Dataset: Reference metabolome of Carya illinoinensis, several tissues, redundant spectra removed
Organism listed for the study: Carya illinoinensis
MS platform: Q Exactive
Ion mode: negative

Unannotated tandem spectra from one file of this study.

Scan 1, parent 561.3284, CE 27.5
59.0125 100 / 501.3069 58 / 71.0126 21 / 101.0232 18 / 89.0232 11 / 161.0447 11 / 85.0282 10 / 113.0234 9 /
502.3099 8 / 339.1231 8 / 73.0282 6

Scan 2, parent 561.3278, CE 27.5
59.0125 100 / 501.3068 61 / 71.0125 29 / 101.0232 29 / 381.0976 29 / 161.0445 27 / 334.0482 20 / 349.0714 19 /
175.0392 17 / 113.0233 14 / 85.0282 14 / 73.0281 11 / 366.0738 10 / 502.3092 9 / 61.9870 7 / 294.0531 7 /
89.0231 6 / 333.0406 5

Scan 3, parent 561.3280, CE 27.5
59.0125 100 / 501.3070 11 / 161.0447 10 / 71.0125 8 / 101.0232 6 / 85.0282 4

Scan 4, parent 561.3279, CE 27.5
59.0125 100 / 501.3068 10 / 161.0446 9 / 71.0125 8 / 101.0232 6

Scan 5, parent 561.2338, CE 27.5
160.0156 100 / 175.0391 93 / 193.0498 68 / 235.0607 66 / 295.0831 54 / 134.0362 48 / 337.0709 44 / 265.0715 40 /
561.2258 34 / 59.0125 34 / 71.0125 21 / 132.0206 20 / 191.0705 19 / 89.0231 17 / 101.0232 14 / 176.0464 13 /
61.9869 13 / 355.1034 12

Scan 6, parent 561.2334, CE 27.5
175.0392 100 / 160.0156 94 / 561.2322 86 / 59.0125 71 / 193.0499 53 / 134.0363 39 / 132.0206 20 / 71.0125 20 /
501.3066 16 / 235.0606 16 / 101.0232 14 / 89.0231 11 / 295.0818 9 / 113.0231 9 / 85.0281 8 / 161.0446 8 /
149.0598 7 / 176.0438 7

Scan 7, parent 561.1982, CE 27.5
175.0392 100 / 174.0314 13 / 59.0125 10 / 176.0428 5 / 131.0492 5 / 61.9870 4 / 385.1503 4 / 71.0125 4

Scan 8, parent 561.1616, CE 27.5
175.0392 100 / 59.0125 44 / 265.0718 30 / 325.0923 21 / 223.0608 21 / 174.0314 20 / 71.0126 19 / 160.0158 17 /
295.0824 16 / 205.0502 14 / 89.0232 14 / 101.0233 14 / 190.0262 12 / 149.0236 11 / 164.0472 9 / 193.0500 9 /
61.9870 8 / 134.0362 8

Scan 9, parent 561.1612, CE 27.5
193.0499 100 / 59.0125 47 / 134.0363 45 / 501.3069 39 / 178.0264 33 / 367.1032 32 / 190.0265 25 / 205.0501 23 /
149.0599 15 / 71.0125 13 / 175.0029 12 / 101.0232 11 / 561.1598 9 / 89.0231 8 / 137.0233 7 / 353.0880 6 /
161.0446 6 / 173.0449 6

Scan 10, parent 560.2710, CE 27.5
61.9870 100

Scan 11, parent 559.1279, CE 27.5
96.9589 100 / 559.1275 38 / 79.9560 7

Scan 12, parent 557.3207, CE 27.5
61.9870 100

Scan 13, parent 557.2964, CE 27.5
59.0125 100 / 557.2973 65 / 61.9871 10 / 175.0396 7 / 439.2710 6 / 71.0125 5 / 497.3198 4

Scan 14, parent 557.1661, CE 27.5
175.0391 100 / 174.0314 11 / 189.0186 10 / 59.0125 9 / 176.0426 5

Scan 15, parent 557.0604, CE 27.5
315.0509 100 / 165.0184 65 / 477.1035 51 / 557.0602 29 / 121.0284 21 / 300.0268 11 / 316.0540 10 / 193.0136 9 /
478.1075 7 / 125.0233 6 / 65.0018 5

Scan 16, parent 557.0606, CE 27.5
315.0509 100 / 165.0184 69 / 477.1034 53 / 557.0602 48 / 193.0135 35 / 121.0284 24 / 65.0019 9 / 97.0283 8 /
183.0293 8 / 316.0543 8 / 478.1072 7 / 149.0235 7 / 272.0326 6 / 96.9588 6 / 79.9561 5 / 271.0247 5 /
300.9993 5 / 139.0388 4

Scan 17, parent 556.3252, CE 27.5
61.9870 100 / 556.3248 60 / 471.3475 11

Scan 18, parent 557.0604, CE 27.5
315.0508 100 / 165.0184 44 / 557.0602 21 / 121.0284 15 / 477.1032 14 / 316.0539 10 / 300.0274 7 / 193.0135 5 /
65.0019 4

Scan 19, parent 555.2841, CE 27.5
555.2840 100 / 80.9639 57 / 225.0069 15 / 94.9796 14 / 164.9854 11 / 79.9560 8 / 71.0125 5 / 152.9853 5 /
78.9846 5 / 148.9904 5 / 134.9747 4 / 106.9797 3 / 122.9746 3 / 299.0439 3 / 85.0282 3 / 206.9962 2 /
255.2328 2 / 125.0235 2

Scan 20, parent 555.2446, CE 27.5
205.0500 100 / 190.0263 96 / 555.2428 90 / 175.0029 32 / 223.0607 32 / 59.0125 28 / 71.0125 19 / 149.0234 18 /
164.0469 16 / 61.9870 13 / 101.0231 11 / 89.0231 9 / 191.0309 7 / 113.0235 6 / 125.0235 6 / 206.0541 6 /
85.0283 5 / 147.0078 5

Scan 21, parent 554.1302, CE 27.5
61.9870 100

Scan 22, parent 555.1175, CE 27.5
180.9592 100 / 467.1014 51 / 344.0205 18 / 190.0262 11 / 205.0499 9 / 452.0777 8 / 80.9791 7 / 468.1046 6 /
289.0181 6 / 181.9637 5 / 152.9642 5 / 59.0125 4

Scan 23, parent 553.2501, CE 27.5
59.0125 100 / 89.0232 71 / 71.0125 62 / 493.2281 43 / 119.0338 43 / 179.0553 30 / 101.0231 30 / 113.0232 25 /
96.9588 14 / 85.0281 9 / 161.0443 9 / 72.9915 8 / 125.0231 7 / 87.0073 6 / 143.0342 5 / 271.0456 5 /
494.2372 5

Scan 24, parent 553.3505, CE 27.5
471.3475 100 / 553.3507 58 / 472.3510 18 / 61.9870 5

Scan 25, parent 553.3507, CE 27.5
471.3476 100 / 553.3503 64 / 61.9870 18 / 472.3513 18

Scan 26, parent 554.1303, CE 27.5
61.9870 100

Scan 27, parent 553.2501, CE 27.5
553.2499 100 / 59.0125 96 / 227.1284 33 / 71.0125 26 / 101.0232 19 / 89.0231 15 / 121.0495 15 / 283.1033 11 /
85.0282 10 / 113.0233 9 / 535.2391 9 / 265.0928 9 / 73.0282 8 / 225.1492 7 / 209.1179 7 / 119.0339 6 /
83.0126 4

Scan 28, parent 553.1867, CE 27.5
139.0390 100 / 124.0155 40

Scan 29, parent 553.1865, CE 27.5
139.0390 100 / 124.0155 38 / 269.0817 21 / 553.1869 6 / 341.1187 5 / 283.0976 5 / 61.9871 4 / 253.0503 4

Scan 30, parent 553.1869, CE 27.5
139.0391 100 / 124.0155 45 / 553.1867 27

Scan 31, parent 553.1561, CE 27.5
169.0133 100 / 553.1561 78 / 125.0233 70 / 107.0127 31 / 59.0125 9 / 71.0125 8 / 101.0231 6 / 123.0076 5 /
170.0167 4 / 73.0281 4 / 85.0282 4

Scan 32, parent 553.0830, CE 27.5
88.9867 100 / 463.0881 97 / 59.0125 80 / 300.0270 62 / 71.0125 46 / 101.0232 36 / 169.0130 31 / 301.0335 31 /
125.0232 28 / 271.0236 27 / 227.1281 25 / 89.0232 21 / 123.0077 21 / 85.0282 20 / 151.0028 17 / 73.0281 16 /
464.0910 16 / 113.0232 15

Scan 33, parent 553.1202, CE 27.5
152.0106 100 / 108.0205 91 / 315.0720 66 / 123.0077 49 / 109.0286 47 / 59.0125 47 / 153.0185 42 / 61.9870 39 /
71.0126 30 / 95.0126 30 / 125.0235 30 / 553.1205 28 / 161.0237 25 / 168.0055 25 / 169.0132 22 / 101.0232 21 /
85.0282 19 / 167.0343 19

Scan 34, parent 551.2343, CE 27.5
59.0125 100 / 89.0232 78 / 71.0125 69 / 101.0233 58 / 299.9907 54 / 119.0339 37 / 125.0235 35 / 113.0232 35 /
167.1069 33 / 323.0980 33 / 179.0553 29 / 257.0820 29 / 61.9870 25 / 85.0282 20 / 298.9840 20 / 270.9885 18 /
73.0282 16 / 221.0663 15

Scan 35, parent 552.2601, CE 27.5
61.9870 100 / 471.3477 36

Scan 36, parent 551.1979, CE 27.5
88.9868 100 / 89.0232 39 / 60.9918 16 / 59.0125 9 / 183.1018 7 / 71.0126 5 / 175.0391 4 / 153.0913 4

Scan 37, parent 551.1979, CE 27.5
88.9868 100 / 89.0232 35 / 60.9918 15 / 175.0392 13 / 183.1018 12 / 59.0125 10 / 161.0235 6 / 71.0125 5 /
61.9870 4 / 174.0310 4

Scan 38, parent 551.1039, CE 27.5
88.9867 100 / 461.1087 40 / 314.0432 18 / 315.0506 17 / 299.0198 17 / 60.9918 16 / 271.0247 10 / 462.1103 6

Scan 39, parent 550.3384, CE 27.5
61.9870 100 / 59.0125 4

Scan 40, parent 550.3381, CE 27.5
61.9870 100

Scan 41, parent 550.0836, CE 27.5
324.0272 100 / 487.0880 83 / 325.0344 65 / 61.9870 26 / 59.0125 20 / 278.0223 13 / 307.0250 13 / 488.0915 11 /
89.0232 8 / 250.0270 8 / 71.0125 7 / 96.9589 7 / 326.0375 6 / 161.0235 6 / 205.0494 5 / 222.0317 5 /
101.0232 4 / 124.0156 4

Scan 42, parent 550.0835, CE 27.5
356.0407 100 / 374.0512 57 / 193.0135 39 / 329.0290 28 / 151.0026 27 / 178.9977 27 / 139.0025 24 / 59.0126 23 /
71.0126 21 / 316.0219 20 / 125.0231 19 / 338.0297 19 / 113.0231 18 / 161.0237 16 / 323.0755 16 / 193.0341 16 /
72.9917 16 / 85.0283 15

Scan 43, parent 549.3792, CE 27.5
59.0125 100

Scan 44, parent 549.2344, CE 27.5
161.0235 100 / 549.2333 72 / 133.0285 30 / 135.0441 9 / 59.0125 6 / 179.0343 6 / 162.0269 5

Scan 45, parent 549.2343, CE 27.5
59.0125 100 / 327.1601 20 / 161.0236 5

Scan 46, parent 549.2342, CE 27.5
161.0234 100 / 549.2338 60 / 133.0284 34 / 135.0441 9 / 179.0342 5 / 162.0269 5

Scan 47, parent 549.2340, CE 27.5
161.0235 100 / 549.2336 65 / 133.0285 33 / 135.0441 9 / 59.0125 5 / 162.0271 5 / 179.0342 5

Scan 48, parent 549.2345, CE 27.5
59.0125 100 / 387.2388 60 / 327.2176 39 / 202.0266 27 / 161.0235 19 / 327.1600 16 / 137.0235 14 / 61.9870 14 /
93.0334 11 / 325.2373 10 / 165.0397 8 / 71.0126 7 / 133.0285 6 / 388.2421 6 / 489.2702 6 / 179.0339 5 /
158.0363 5 / 429.2479 5

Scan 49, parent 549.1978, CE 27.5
202.0265 100 / 549.1976 75 / 59.0125 23 / 158.0364 15 / 387.2391 9 / 159.0442 9 / 203.0315 9 / 327.2174 7

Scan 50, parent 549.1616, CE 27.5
181.0498 100 / 205.0500 53 / 367.1032 45 / 190.0264 39 / 137.0599 38 / 59.0125 38 / 343.1034 28 / 161.0235 27 /
175.0030 14 / 135.0442 12 / 71.0126 11 / 121.0285 10 / 109.0284 9 / 223.0607 9 / 133.0286 9 / 164.0473 7 /
101.0232 7 / 89.0232 6

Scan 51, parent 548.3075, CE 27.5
61.9870 100 / 59.0125 21

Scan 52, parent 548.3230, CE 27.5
61.9870 100 / 59.0125 11

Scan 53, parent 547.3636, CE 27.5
59.0125 100

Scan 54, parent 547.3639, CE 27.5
59.0125 100 / 487.3427 6

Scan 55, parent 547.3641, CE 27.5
59.0125 100

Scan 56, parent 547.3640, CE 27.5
59.0125 100 / 61.9870 12

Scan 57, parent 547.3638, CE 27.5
59.0125 100

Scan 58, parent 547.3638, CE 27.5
59.0125 100

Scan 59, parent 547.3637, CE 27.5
59.0125 100

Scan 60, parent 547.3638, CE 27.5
59.0125 100

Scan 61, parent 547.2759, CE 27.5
59.0125 100 / 135.0442 30 / 179.0343 24 / 161.0235 15 / 429.2127 13 / 71.0125 10 / 225.1490 9 / 369.1913 9 /
281.0668 9 / 89.0232 7 / 101.0232 6 / 133.0285 6 / 341.0870 6 / 297.1185 6 / 96.9589 5 / 153.0911 5 /
251.0560 5 / 113.0234 5

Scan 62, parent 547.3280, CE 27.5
59.0125 100 / 453.3008 41 / 547.3278 32 / 61.9870 11 / 454.3040 7 / 409.3101 6

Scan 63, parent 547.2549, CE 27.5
175.0392 100 / 160.0157 90 / 547.2556 87 / 132.0206 19 / 134.0363 17 / 59.0125 14 / 193.0500 14 / 217.0137 7 /
61.9870 7 / 71.0125 6 / 176.0424 5 / 161.0193 5

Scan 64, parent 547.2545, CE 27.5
160.0156 100 / 175.0392 97 / 547.2545 90 / 59.0125 34 / 132.0207 21 / 134.0363 20 / 193.0499 15 / 325.1444 6 /
176.0424 5 / 71.0126 5 / 161.0189 4 / 133.0289 4

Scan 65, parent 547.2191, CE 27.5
179.0341 100 / 161.0235 85 / 281.0665 83 / 135.0441 73 / 251.0557 54 / 221.0449 50 / 341.0875 39 / 177.0548 30 /
59.0125 22 / 133.0284 21 / 149.0599 12 / 71.0125 11 / 89.0231 8 / 282.0694 7 / 101.0232 6 / 175.0392 5 /
134.0368 5 / 180.0370 5

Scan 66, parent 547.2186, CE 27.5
179.0342 100 / 161.0235 87 / 281.0666 80 / 135.0441 78 / 251.0559 53 / 221.0451 45 / 341.0875 37 / 177.0548 28 /
133.0285 26 / 59.0125 23 / 149.0598 15 / 71.0125 12 / 89.0232 9 / 101.0233 8 / 175.0392 6 / 134.0366 6 /
282.0698 5 / 337.0923 5

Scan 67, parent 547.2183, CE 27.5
59.0125 100 / 325.1443 22

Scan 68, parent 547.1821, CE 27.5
205.0500 100 / 190.0264 90 / 547.1790 83 / 223.0607 41 / 175.0028 36 / 59.0125 21 / 149.0235 19 / 164.0470 18 /
265.0714 17 / 161.0236 12 / 71.0126 11 / 135.0441 10 / 281.0663 9 / 179.0342 8 / 89.0231 8 / 206.0543 7 /
119.0127 7 / 101.0232 6

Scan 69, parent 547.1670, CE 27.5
205.0499 100 / 190.0263 55 / 175.0028 20 / 547.1665 16 / 223.0606 12 / 59.0125 10 / 89.0231 10 / 71.0125 9 /
193.0498 8 / 341.1086 6 / 206.0534 6 / 164.0470 4 / 101.0233 4 / 175.0390 4

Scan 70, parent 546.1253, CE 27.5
61.9870 100 / 321.0767 12 / 59.0125 6

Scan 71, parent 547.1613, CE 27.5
341.0663 100 / 167.0341 52 / 189.0186 46 / 125.0234 43 / 385.1290 32 / 217.0136 28 / 123.0441 27 / 177.0185 21 /
61.9870 20 / 109.0283 12 / 219.0293 11 / 190.0262 10 / 191.0340 9 / 59.0125 9 / 342.0698 9 / 231.0297 9 /
83.0125 8 / 161.0235 7

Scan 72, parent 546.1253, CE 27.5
61.9870 100 / 321.0766 11 / 59.0125 5

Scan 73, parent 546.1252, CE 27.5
61.9870 100 / 96.9589 23 / 175.0392 6 / 341.0662 6 / 59.0125 5 / 161.0237 4

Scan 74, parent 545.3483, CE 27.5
485.3271 100 / 59.0125 78 / 486.3301 18 / 439.3213 5
